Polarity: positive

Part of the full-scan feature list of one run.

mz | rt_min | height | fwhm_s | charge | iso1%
422.230 | 10.61 | 1.0e4 | 3 | - | -
822.636 | 10.61 | 1.0e4 | 2 | - | -
293.177 | 10.61 | 9.7e3 | 2 | - | -
717.588 | 10.61 | 9.7e3 | 2 | - | -
787.036 | 10.61 | 8.6e3 | 1 | - | -
802.513 | 10.61 | 8.6e3 | 2 | 1 | 70
417.794 | 10.61 | 8.6e3 | 2 | - | -
360.220 | 10.61 | 8.5e3 | 2 | - | -
788.037 | 10.61 | 8.4e3 | 2 | - | -
599.499 | 10.61 | 7.9e3 | 3 | - | -
544.337 | 10.61 | 7.4e3 | 2 | - | -
385.274 | 10.61 | 7.2e3 | 2 | - | -
404.286 | 10.61 | 7.1e3 | 2 | - | -
526.288 | 10.61 | 6.7e3 | 1 | - | -
528.723 | 10.61 | 6.1e3 | 2 | - | -
417.292 | 10.61 | 5.9e3 | 2 | - | -
423.739 | 10.61 | 4.7e3 | 2 | - | -
492.347 | 10.61 | 4.3e3 | 2 | - | -
390.767 | 10.61 | 2.0e4 | 2 | - | -
603.532 | 10.61 | 1.9e4 | 3 | 1 | 47
577.520 | 10.61 | 1.8e4 | 3 | 1 | 42
627.534 | 10.61 | 1.8e4 | 3 | 1 | 48
575.504 | 10.61 | 1.6e4 | 3 | 1 | 45
472.736 | 10.61 | 1.5e4 | 2 | - | -
421.226 | 10.61 | 1.2e4 | 2 | - | -
716.511 | 10.61 | 1.1e4 | 2 | - | -
143.980 | 10.61 | 1.0e4 | 2 | - | -
347.817 | 10.61 | 1.0e4 | 10 | - | -
689.554 | 10.61 | 1.0e4 | 2 | - | -
605.554 | 10.61 | 8.7e3 | 3 | - | -
481.231 | 10.61 | 8.5e3 | 3 | - | -
502.497 | 10.61 | 7.4e3 | 2 | - | -
369.740 | 10.61 | 7.1e3 | 2 | - | -
264.271 | 10.61 | 6.7e3 | 3 | - | -
522.201 | 10.61 | 5.9e3 | 2 | - | -
360.849 | 10.61 | 5.8e3 | 2 | - | -
639.277 | 10.61 | 5.4e3 | 3 | - | -
538.386 | 10.61 | 5.4e3 | 2 | - | -
419.754 | 10.61 | 4.9e3 | 2 | - | -
234.883 | 10.61 | 4.8e3 | 2 | - | -
625.520 | 10.61 | 4.8e3 | 3 | - | -
407.757 | 10.62 | 2.8e4 | 2 | 2 | 40
379.249 | 10.62 | 2.2e4 | 2 | 2 | 45
100.956 | 10.62 | 2.0e4 | 3 | - | -
335.166 | 10.62 | 1.3e4 | 2 | - | -
299.885 | 10.62 | 1.3e4 | 3 | - | -
406.749 | 10.62 | 1.2e4 | 3 | 2 | 78
605.545 | 10.62 | 7.9e3 | 3 | - | -
490.816 | 10.62 | 7.7e3 | 3 | - | -
472.231 | 10.62 | 6.9e3 | 2 | - | -
493.238 | 10.62 | 5.6e3 | 3 | - | -
629.552 | 10.62 | 5.0e3 | 3 | - | -
247.891 | 10.62 | 2.5e4 | 9 | - | -
953.430 | 10.62 | 1.6e4 | 1 | - | -
167.985 | 10.62 | 9.4e3 | 3 | - | -
480.721 | 10.62 | 4.9e3 | 3 | - | -
393.742 | 10.62 | 4.9e3 | 2 | - | -
943.398 | 10.63 | 2.8e4 | 1 | 1 | 44
163.990 | 10.63 | 2.5e4 | 2 | - | -
124.956 | 10.63 | 1.7e4 | 4 | - | -
941.391 | 10.63 | 1.4e4 | 2 | - | -
126.969 | 10.63 | 1.1e4 | 2 | - | -
971.417 | 10.63 | 9.8e3 | 1 | - | -
303.882 | 10.63 | 8.9e3 | 7 | - | -
108.961 | 10.63 | 6.3e3 | 5 | - | -
967.407 | 10.63 | 5.7e3 | 1 | - | -
135.991 | 10.63 | 4.0e3 | 4 | - | -
458.731 | 10.63 | 4.0e3 | 2 | - | -
466.711 | 10.63 | 3.8e3 | 3 | - | -
369.350 | 10.63 | 3.0e4 | 3 | 1 | 25
174.954 | 10.63 | 2.5e4 | 3 | - | -
133.927 | 10.63 | 1.3e4 | 3 | - | -
138.994 | 10.63 | 1.1e4 | 2 | - | -
197.915 | 10.63 | 9.0e3 | 3 | - | -
254.915 | 10.63 | 6.2e3 | 2 | - | -
213.888 | 10.63 | 5.2e3 | 3 | - | -
259.892 | 10.63 | 4.8e3 | 4 | - | -
296.860 | 10.63 | 4.4e3 | 4 | - | -
190.105 | 10.63 | 4.1e3 | 4 | - | -
131.928 | 10.64 | 3.1e4 | 3 | - | -
225.911 | 10.64 | 2.8e4 | 3 | - | -
278.891 | 10.64 | 1.1e4 | 6 | - | -
165.112 | 10.64 | 1.0e4 | 4 | - | -
186.954 | 10.64 | 1.0e4 | 6 | - | -
163.097 | 10.64 | 9.2e3 | 6 | - | -
279.092 | 10.64 | 8.4e3 | 22 | - | -
99.512 | 10.64 | 8.3e3 | 5 | - | -
127.966 | 10.64 | 7.2e3 | 4 | - | -
117.958 | 10.64 | 6.2e3 | 6 | - | -
201.974 | 10.64 | 5.7e3 | 3 | - | -
189.110 | 10.64 | 4.2e3 | 2 | - | -
293.856 | 10.64 | 4.1e3 | 4 | - | -
69.993 | 10.64 | 4.0e3 | 4 | - | -
90.506 | 10.64 | 2.3e4 | 6 | - | -
247.167 | 10.64 | 2.1e4 | 3 | - | -
115.962 | 10.64 | 1.7e4 | 7 | - | -
258.887 | 10.64 | 1.3e4 | 31 | - | -
125.082 | 10.64 | 1.3e4 | 6 | - | -
91.504 | 10.64 | 9.0e3 | 6 | - | -
98.512 | 10.64 | 7.4e3 | 21 | - | -
